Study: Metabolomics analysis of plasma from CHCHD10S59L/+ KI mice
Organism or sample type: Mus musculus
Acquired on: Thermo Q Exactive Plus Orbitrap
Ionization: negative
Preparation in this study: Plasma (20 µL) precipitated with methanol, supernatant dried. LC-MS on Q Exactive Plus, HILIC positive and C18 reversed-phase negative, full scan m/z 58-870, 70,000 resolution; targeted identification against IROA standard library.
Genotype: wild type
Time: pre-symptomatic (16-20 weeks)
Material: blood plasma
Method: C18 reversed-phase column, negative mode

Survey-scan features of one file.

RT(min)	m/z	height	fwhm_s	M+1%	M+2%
0.83	338.888	1.0e6	2	-	-
0.83	370.089	9.1e5	2	-	-
0.83	354.862	8.5e5	2	-	-
0.83	286.875	5.6e5	3	-	-
0.83	422.850	5.1e5	2	-	-
0.83	125.010	4.8e5	4	-	-
0.83	232.026	4.6e5	2	-	-
0.83	241.023	4.1e5	2	-	-
0.83	322.914	4.1e5	2	-	-
0.83	386.063	3.3e5	3	-	-
0.83	293.037	2.8e5	2	-	-
0.83	490.837	2.5e5	2	-	-
0.83	323.038	2.2e5	2	-	-
0.83	112.015	2.2e5	3	-	-
0.83	418.038	2.1e5	3	-	-
0.83	205.052	2.1e5	2	-	-
0.83	348.983	1.9e5	3	-	-
0.83	126.011	1.8e5	3	-	-
0.84	125.023	9.6e5	3	-	-
0.84	305.961	9.6e5	3	-	-
0.84	115.920	9.3e5	2	-	-
0.84	232.944	9.2e5	3	-	-
0.84	95.013	9.0e5	3	-	-
0.84	359.120	8.4e5	3	15	-
0.84	83.013	4.1e5	3	-	-
0.84	58.005	3.9e5	2	-	-
0.84	186.938	3.4e5	3	-	-
0.84	261.023	3.3e5	3	-	-
0.84	318.009	2.9e5	2	-	-
0.84	115.039	2.7e5	3	-	-
0.84	129.018	2.2e5	5	-	-
0.84	97.028	2.2e5	2	-	-
0.84	381.111	1.6e5	2	-	-
0.84	128.034	1.0e6	5	-	-
0.84	284.099	9.9e5	3	-	-
0.84	248.918	7.9e5	3	-	-
0.84	99.008	5.8e5	4	-	-
0.84	177.040	5.7e5	4	-	-
0.84	99.924	4.2e5	2	-	-
0.84	227.077	4.0e5	2	-	-
0.84	265.995	3.9e5	2	-	-
0.84	263.039	3.3e5	2	-	-
0.84	293.012	3.3e5	2	-	-
0.84	308.986	2.8e5	2	-	-
0.84	333.983	2.4e5	2	-	-
0.84	376.973	1.9e5	1	-	-
0.84	301.056	1.8e5	2	-	-
0.85	126.002	1.1e6	4	-	-
0.85	412.032	9.5e5	2	14	-
0.85	250.021	9.0e5	2	-	-
0.85	131.045	7.8e5	5	-	-
0.85	354.152	6.4e5	2	-	-
0.85	151.060	4.3e5	2	-	-
0.85	253.948	4.1e5	4	-	-
0.85	357.933	4.0e5	2	-	-
0.85	422.061	3.2e5	2	-	-
0.85	360.995	3.0e5	2	-	-
0.85	285.082	2.9e5	2	-	-
0.85	331.014	2.7e5	2	-	-
0.85	306.898	2.5e5	2	-	-
0.85	280.995	2.4e5	2	-	-
0.85	146.058	2.4e5	2	-	-
0.85	333.009	2.4e5	2	-	-
0.85	125.006	2.3e5	4	-	-
0.85	240.998	2.3e5	2	-	-
0.85	395.889	2.1e5	2	-	-
0.85	147.029	2.1e5	4	-	-
0.85	141.018	2.0e5	1	-	-
0.85	369.980	1.8e5	1	-	-
0.85	159.029	1.7e5	3	-	-
0.85	402.063	1.7e5	2	-	-
0.85	209.066	1.7e5	2	-	-
0.85	307.085	8.8e5	2	-	-
0.85	200.017	8.5e5	2	-	-
0.85	265.021	5.3e5	3	-	-
0.85	346.988	4.9e5	2	-	-
0.85	295.953	4.1e5	2	-	-
0.85	360.958	4.1e5	2	-	-
0.85	323.979	3.8e5	4	-	-
0.85	309.032	3.1e5	2	-	-
0.85	350.013	3.0e5	1	-	-
0.85	79.956	2.9e5	4	-	-
0.85	194.038	2.8e5	4	-	-
0.85	327.901	2.6e5	1	-	-
0.85	296.992	2.5e5	2	-	-
0.85	239.077	2.0e5	2	-	-
0.85	363.941	1.9e5	1	-	-
0.85	238.910	1.9e5	2	-	-
0.85	125.035	1.8e5	3	-	-
0.85	250.093	1.8e5	3	-	-
0.85	485.983	1.7e5	1	-	-
0.85	334.039	1.7e5	1	-	-
0.86	189.087	1.1e6	2	-	-
0.86	365.006	9.0e5	2	-	-
0.86	91.002	8.4e5	2	-	-
0.86	114.030	8.4e5	2	-	-
0.86	287.050	7.9e5	2	-	-
0.86	169.985	6.8e5	3	-	-
0.86	337.101	6.1e5	1	-	-
0.86	311.927	5.1e5	2	-	-
